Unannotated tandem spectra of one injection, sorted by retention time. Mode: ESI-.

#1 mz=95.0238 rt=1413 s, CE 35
TOP (above 50% of base peak): 76.9688. HIGH (20-50%): 95.0238. MID (5-20%): 68.0129, 78.9176. LOW (below 5%): 67.0290.

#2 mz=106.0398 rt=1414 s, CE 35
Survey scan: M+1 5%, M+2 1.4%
TOP (above 50% of base peak): 106.0398. MID (5-20%): 64.0180, 65.0133. LOW (below 5%): 50.0385, 51.0649, 65.9973, 71.0472, 74.0265, 78.0729, 87.9239.

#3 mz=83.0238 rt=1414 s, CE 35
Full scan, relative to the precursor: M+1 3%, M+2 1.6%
TOP (above 50% of base peak): 83.0238. LOW (below 5%): 65.0133, 65.9973, 68.0003.

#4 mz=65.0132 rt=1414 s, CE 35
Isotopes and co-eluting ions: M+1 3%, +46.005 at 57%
TOP (above 50% of base peak): 65.0133. LOW (below 5%): 64.0054.

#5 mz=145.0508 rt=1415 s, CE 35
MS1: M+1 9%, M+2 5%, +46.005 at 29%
TOP (above 50% of base peak): 118.0399, 145.0510. MID (5-20%): 65.0133, 77.0133, 91.0289, 104.0242, 105.0321. LOW (below 5%): 64.0181, 65.9973, 90.0085, 119.0241.

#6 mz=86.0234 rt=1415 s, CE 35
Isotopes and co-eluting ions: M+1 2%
TOP (above 50% of base peak): 86.0235. LOW (below 5%): 57.9922, 58.0286, 59.0127, 68.0129.

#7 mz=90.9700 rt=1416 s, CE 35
TOP (above 50% of base peak): 90.9701. HIGH (20-50%): 50.0024. MID (5-20%): 74.9895. LOW (below 5%): 51.0144, 56.9115, 64.0180, 65.0132, 70.9997.

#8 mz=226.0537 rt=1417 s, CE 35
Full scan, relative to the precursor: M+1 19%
TOP (above 50% of base peak): 57.0334, 156.0116, 226.0539. HIGH (20-50%): 141.0005. MID (5-20%): 92.0493, 172.0509, 199.0620. LOW (below 5%): 63.9612, 64.9691.

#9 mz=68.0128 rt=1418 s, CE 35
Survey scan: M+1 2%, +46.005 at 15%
TOP (above 50% of base peak): 68.0129. HIGH (20-50%): 50.0024. LOW (below 5%): 65.9973.

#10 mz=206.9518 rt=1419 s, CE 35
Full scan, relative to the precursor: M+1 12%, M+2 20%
TOP (above 50% of base peak): 206.9518. MID (5-20%): 132.9832. LOW (below 5%): 65.0132, 65.9973, 74.9925, 81.0445, 82.0397, 83.0238, 95.0238, 97.0394, 108.0555, 109.0396, 110.0236, 121.0395, 122.0347, 123.0554, 124.0506, 125.0347, 136.0506, 137.0345, 138.0299, 148.0508, 150.0299, 150.0663, 164.0456, 166.0611, 180.0408, 180.0770.

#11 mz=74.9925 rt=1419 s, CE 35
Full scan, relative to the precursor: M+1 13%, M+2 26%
TOP (above 50% of base peak): 74.9926. LOW (below 5%): 57.9922, 72.9919.

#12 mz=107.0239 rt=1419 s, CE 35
TOP (above 50% of base peak): 65.0133. MID (5-20%): 64.0055, 65.9973, 66.0085, 107.0240.

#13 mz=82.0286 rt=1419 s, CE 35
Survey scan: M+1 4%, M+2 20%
TOP (above 50% of base peak): 82.0285. MID (5-20%): 64.0180, 65.9973. LOW (below 5%): 55.0177, 66.0085.

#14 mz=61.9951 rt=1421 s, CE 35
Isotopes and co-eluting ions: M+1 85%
TOP (above 50% of base peak): 61.9871, 61.9952. LOW (below 5%): 60.9919.

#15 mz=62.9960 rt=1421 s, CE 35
TOP (above 50% of base peak): 62.9961. LOW (below 5%): 60.9918.

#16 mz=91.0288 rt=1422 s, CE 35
TOP (above 50% of base peak): 91.0289. HIGH (20-50%): 50.0024. MID (5-20%): 74.9895. LOW (below 5%): 64.0054, 64.0180, 65.0134.

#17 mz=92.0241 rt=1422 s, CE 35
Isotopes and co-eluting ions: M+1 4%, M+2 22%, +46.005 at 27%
TOP (above 50% of base peak): 65.0133. HIGH (20-50%): 92.0241. LOW (below 5%): 50.0024.

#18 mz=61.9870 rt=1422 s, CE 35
TOP (above 50% of base peak): 61.9871, 61.9952. LOW (below 5%): 60.9919.

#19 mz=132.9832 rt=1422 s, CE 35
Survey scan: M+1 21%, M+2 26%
TOP (above 50% of base peak): 132.9832. MID (5-20%): 65.0133, 74.9926, 91.0289, 106.0399. LOW (below 5%): 59.0126, 64.0181, 65.9973, 66.0085, 67.0289, 68.0130, 68.0240, 77.0131, 81.0445, 82.0399, 90.0085, 92.0129, 92.0242, 92.0322, 93.0001, 105.0446, 106.0035, 106.0288.

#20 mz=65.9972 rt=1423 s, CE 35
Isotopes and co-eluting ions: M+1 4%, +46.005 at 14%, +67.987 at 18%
TOP (above 50% of base peak): 65.9973, 66.0085.

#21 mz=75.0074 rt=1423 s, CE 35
TOP (above 50% of base peak): 75.0075. LOW (below 5%): 72.9918.

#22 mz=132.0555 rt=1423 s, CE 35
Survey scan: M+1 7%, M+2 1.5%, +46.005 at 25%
TOP (above 50% of base peak): 67.0289, 91.0289, 132.0556. HIGH (20-50%): 65.0133, 81.0445, 105.0446. MID (5-20%): 59.0126, 64.0181, 74.9925, 77.0133. LOW (below 5%): 50.0024, 106.0399.

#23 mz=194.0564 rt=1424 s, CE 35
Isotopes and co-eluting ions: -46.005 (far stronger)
TOP (above 50% of base peak): 65.9972, 82.0398, 95.0239, 109.0396, 125.0345, 137.0346, 152.0455, 194.0563. HIGH (20-50%): 65.0132, 67.0289, 68.0129, 81.0445, 82.0285, 83.0238, 91.0289, 96.0078, 97.0394, 98.0235, 111.0187, 121.0395, 123.0551, 124.0503, 134.0349, 149.0348, 151.0503, 153.0297, 167.0452, 176.0459.

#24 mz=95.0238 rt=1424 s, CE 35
TOP (above 50% of base peak): 76.9688. HIGH (20-50%): 68.0129, 95.0238. MID (5-20%): 78.9176. LOW (below 5%): 50.0024, 67.0289.

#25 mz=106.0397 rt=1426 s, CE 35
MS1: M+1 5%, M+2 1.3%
TOP (above 50% of base peak): 106.0398. MID (5-20%): 64.0180, 65.0133. LOW (below 5%): 65.9973, 79.0289.

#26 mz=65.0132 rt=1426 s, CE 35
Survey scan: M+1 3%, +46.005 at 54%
TOP (above 50% of base peak): 65.0133. LOW (below 5%): 64.0055.

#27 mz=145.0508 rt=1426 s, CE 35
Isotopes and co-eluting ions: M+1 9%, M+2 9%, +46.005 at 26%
TOP (above 50% of base peak): 118.0400, 145.0510. MID (5-20%): 65.0133, 65.9973, 77.0133, 90.0085, 91.0290, 104.0244, 105.0321. LOW (below 5%): 64.0180, 92.0241, 119.0239.

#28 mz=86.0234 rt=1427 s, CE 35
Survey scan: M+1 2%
TOP (above 50% of base peak): 86.0235. LOW (below 5%): 50.9190, 57.9922, 58.0286, 59.0126, 68.0129, 80.0443.

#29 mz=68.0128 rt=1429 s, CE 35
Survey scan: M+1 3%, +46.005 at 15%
TOP (above 50% of base peak): 68.0129. HIGH (20-50%): 50.0024. LOW (below 5%): 65.9973.

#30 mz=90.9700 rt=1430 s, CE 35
TOP (above 50% of base peak): 90.9701. HIGH (20-50%): 50.0024. MID (5-20%): 64.0180, 74.9896. LOW (below 5%): 50.9376, 59.9660, 64.0055, 65.0133, 75.9201.

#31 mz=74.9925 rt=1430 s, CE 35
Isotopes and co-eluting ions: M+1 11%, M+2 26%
TOP (above 50% of base peak): 74.9926. LOW (below 5%): 57.9922, 72.9919.

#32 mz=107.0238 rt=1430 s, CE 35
TOP (above 50% of base peak): 65.0133. HIGH (20-50%): 65.9973. MID (5-20%): 64.0054, 107.0240. LOW (below 5%): 66.0085.

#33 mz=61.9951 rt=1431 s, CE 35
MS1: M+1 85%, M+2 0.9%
TOP (above 50% of base peak): 61.9871, 61.9952. LOW (below 5%): 60.9918.

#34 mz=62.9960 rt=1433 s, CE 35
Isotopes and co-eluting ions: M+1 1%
TOP (above 50% of base peak): 62.9961. LOW (below 5%): 60.9920.

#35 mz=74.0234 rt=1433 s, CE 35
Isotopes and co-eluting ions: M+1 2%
TOP (above 50% of base peak): 57.9922, 74.0235. MID (5-20%): 59.9841.

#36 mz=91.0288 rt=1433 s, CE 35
TOP (above 50% of base peak): 91.0289. HIGH (20-50%): 50.0024. MID (5-20%): 74.9895. LOW (below 5%): 64.0181, 65.0132.

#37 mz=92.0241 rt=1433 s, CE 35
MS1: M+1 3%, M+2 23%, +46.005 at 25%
TOP (above 50% of base peak): 65.0133. HIGH (20-50%): 92.0241. LOW (below 5%): 50.0024.

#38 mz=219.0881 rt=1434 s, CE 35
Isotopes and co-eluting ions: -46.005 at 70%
TOP (above 50% of base peak): 65.0133, 65.9973, 121.0396, 148.0507, 192.0772, 219.0884. HIGH (20-50%): 81.0446, 82.0397, 91.0290, 97.0396, 105.0445, 106.0398, 107.0238, 109.0394, 118.0398, 119.0241, 122.0349, 123.0190, 123.0554, 133.0395, 134.0351, 135.0188, 149.0345, 151.0503, 162.0664, 178.0615, 190.9744, 192.0408.

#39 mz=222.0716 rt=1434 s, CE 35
TOP (above 50% of base peak): 74.9927, 148.9610. HIGH (20-50%): 61.9870, 65.0132, 65.9973, 68.0129, 76.9901, 82.0399, 83.0237, 95.0240, 97.0392, 107.0239, 109.0395, 110.0235, 111.0187, 124.0391, 125.0348, 148.0512, 151.0502, 152.0456, 156.9423, 164.0452, 165.0298, 179.0570, 182.9574, 195.0672, 195.9575, 217.9529.

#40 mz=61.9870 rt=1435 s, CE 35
TOP (above 50% of base peak): 61.9871, 61.9952. LOW (below 5%): 60.9919.

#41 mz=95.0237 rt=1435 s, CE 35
TOP (above 50% of base peak): 76.9688. HIGH (20-50%): 68.0129, 95.0238. MID (5-20%): 78.9177. LOW (below 5%): 50.0024, 67.0290.

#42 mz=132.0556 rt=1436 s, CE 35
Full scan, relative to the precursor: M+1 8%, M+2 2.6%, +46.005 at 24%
TOP (above 50% of base peak): 67.0289, 91.0289, 132.0556. HIGH (20-50%): 105.0445. MID (5-20%): 50.0024, 59.0126, 64.0180, 65.0132, 74.9926, 77.0132, 81.0445. LOW (below 5%): 89.9797.

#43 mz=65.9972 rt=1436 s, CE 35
TOP (above 50% of base peak): 65.9973, 66.0085.

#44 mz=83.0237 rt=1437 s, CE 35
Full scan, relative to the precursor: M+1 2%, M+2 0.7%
TOP (above 50% of base peak): 83.0238. LOW (below 5%): 65.0133, 65.9973, 68.0004.

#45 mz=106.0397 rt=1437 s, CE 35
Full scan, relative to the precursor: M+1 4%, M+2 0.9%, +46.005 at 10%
TOP (above 50% of base peak): 106.0398. MID (5-20%): 64.0180, 65.0133. LOW (below 5%): 65.9973, 79.0289.

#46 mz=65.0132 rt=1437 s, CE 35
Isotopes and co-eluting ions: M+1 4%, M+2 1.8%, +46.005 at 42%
TOP (above 50% of base peak): 65.0133. LOW (below 5%): 64.0055.

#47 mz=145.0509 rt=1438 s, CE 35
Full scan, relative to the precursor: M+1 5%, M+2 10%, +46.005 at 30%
TOP (above 50% of base peak): 118.0399, 145.0509. MID (5-20%): 64.0180, 65.0133, 65.9973, 77.0132, 91.0289, 104.0241, 105.0320, 119.0239. LOW (below 5%): 78.9174, 90.0085, 92.0242, 130.0275.

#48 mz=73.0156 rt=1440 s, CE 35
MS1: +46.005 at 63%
TOP (above 50% of base peak): 73.0157. MID (5-20%): 57.9922. LOW (below 5%): 53.5586, 55.4062, 59.7871, 59.9870, 64.8238.

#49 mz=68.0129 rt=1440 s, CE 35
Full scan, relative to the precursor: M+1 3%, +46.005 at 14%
TOP (above 50% of base peak): 68.0129. HIGH (20-50%): 50.0024. LOW (below 5%): 65.9973.

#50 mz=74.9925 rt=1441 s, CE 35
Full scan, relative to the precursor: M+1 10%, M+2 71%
TOP (above 50% of base peak): 74.9925. LOW (below 5%): 57.9922, 72.9919.

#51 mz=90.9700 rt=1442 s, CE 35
TOP (above 50% of base peak): 90.9701. HIGH (20-50%): 50.0024. MID (5-20%): 74.9895. LOW (below 5%): 52.9184, 59.9660, 64.0055, 64.0180, 65.0132, 66.9824, 72.9948.

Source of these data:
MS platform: Q Exactive
Study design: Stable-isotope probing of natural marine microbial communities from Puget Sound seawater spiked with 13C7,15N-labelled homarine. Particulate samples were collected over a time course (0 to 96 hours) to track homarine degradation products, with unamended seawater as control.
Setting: Puget Sound seawater, 8 m depth, summer
Treatment: 13C7,15N-labelled homarine
Time: 0 hours
Material: marine particulate matter on filter
Latitude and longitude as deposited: 48.15 N, 123.01 W
Method: HILIC negative mode DDA
Dose: 90 nM
Title: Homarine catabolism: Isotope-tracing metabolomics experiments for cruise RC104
